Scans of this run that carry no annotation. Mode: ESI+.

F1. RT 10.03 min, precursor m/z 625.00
strong (>30%): 105.070 201.048 279.094 339.159 371.163 575.377 592.322 614.334 619.403
medium (5-30%): 84.960 98.962 100.076 100.957 124.087 227.202 301.076 319.225 365.146 372.167 415.304 459.330 548.295 548.795 570.308 570.809 592.824 593.323 614.836

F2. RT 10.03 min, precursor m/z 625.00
strong (>30%): 201.047 279.093 371.162 619.402
medium (5-30%): 84.960 98.962 100.076 105.070 124.087 227.201 301.076 319.225 321.239 339.159 365.145 372.167 406.173 415.302 424.147 459.330 548.295 570.310 570.808 575.377 592.322 592.822 614.334 614.836

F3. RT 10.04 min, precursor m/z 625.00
strong (>30%): 201.047 279.094 371.163 619.405
medium (5-30%): 84.960 98.962 100.076 105.070 124.087 227.201 301.077 319.224 321.241 339.158 365.146 372.167 406.173 415.304 424.145 459.330 570.308 570.810 575.377 592.321 592.825 614.334 614.836 620.406

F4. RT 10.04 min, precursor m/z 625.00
strong (>30%): 201.046 279.093 371.162 459.329 619.401
medium (5-30%): 69.994 84.960 98.962 100.076 100.958 105.071 124.087 124.966 227.201 301.076 319.224 321.238 339.160 365.146 372.167 406.173 415.303 424.144 575.376 592.322 614.331 614.836 620.407

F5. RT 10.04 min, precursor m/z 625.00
strong (>30%): 201.047 279.094 371.163
medium (5-30%): 69.995 84.960 98.961 100.076 100.957 105.070 124.088 124.966 227.201 229.143 301.075 319.224 321.238 339.158 365.146 372.167 406.174 415.305 424.146 459.328 460.332 503.358 614.331 619.402 620.406

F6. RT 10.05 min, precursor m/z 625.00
strong (>30%): 201.047 279.093 371.162
medium (5-30%): 69.994 84.960 91.055 98.962 100.076 100.958 124.086 124.965 227.200 229.140 301.076 319.224 321.239 335.220 339.158 365.146 372.165 406.173 424.143 459.328 460.334 503.356 619.403
weak (<5%): 373.162 620.407

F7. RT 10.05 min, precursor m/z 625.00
strong (>30%): 201.046 279.094 371.163
medium (5-30%): 69.994 84.960 91.054 95.086 98.962 100.076 100.957 124.087 227.201 280.097 301.075 319.226 321.240 335.218 339.159 365.147 372.167 373.163 406.174 424.147 426.141 459.329 483.368 503.357 619.406

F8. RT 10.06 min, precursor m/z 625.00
strong (>30%): 201.047 279.094 371.163
medium (5-30%): 69.994 84.960 91.055 95.086 98.962 100.076 100.956 124.087 124.965 227.201 229.142 280.100 301.076 319.224 321.241 339.161 365.147 372.167 373.166 406.174 424.146 459.330 503.355
weak (<5%): 504.362 619.405

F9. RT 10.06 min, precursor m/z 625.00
strong (>30%): 98.962 201.047 279.094 371.162
medium (5-30%): 69.993 84.960 91.055 100.076 100.958 124.087 124.964 131.086 227.201 229.142 301.076 319.225 321.238 339.159 365.147 372.166 393.307 406.172 424.147 459.329 503.356 527.261 589.197
weak (<5%): 433.257

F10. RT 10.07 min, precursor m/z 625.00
strong (>30%): 98.962 201.047 279.094 371.163
medium (5-30%): 69.994 84.960 91.054 95.086 100.076 100.958 109.102 124.087 124.965 227.202 229.142 280.096 301.076 319.223 321.241 365.146 372.166 393.309 406.176 424.144 459.330 503.356 527.263 547.381

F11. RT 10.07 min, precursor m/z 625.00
strong (>30%): 98.962 201.047 279.093 371.163
medium (5-30%): 69.994 84.960 91.055 95.087 100.076 100.958 124.088 124.965 227.202 229.142 280.099 301.076 319.224 321.239 341.268 365.147 372.168 393.310 406.175 424.147 503.357 527.264 547.381 589.200

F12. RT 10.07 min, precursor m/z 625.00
strong (>30%): 98.962 201.047 279.094 371.163
medium (5-30%): 69.993 84.960 91.055 95.086 100.076 100.957 124.087 124.965 227.201 229.140 280.099 301.075 319.224 321.239 341.265 365.146 372.167 393.309 424.148 443.205 477.285 503.358 527.263 547.384

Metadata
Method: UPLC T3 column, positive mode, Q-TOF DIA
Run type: pooled QC
Title: CoverCrop RootExudates LCMS/MS DIA
Keywords: cover crops, root exudates
MassIVE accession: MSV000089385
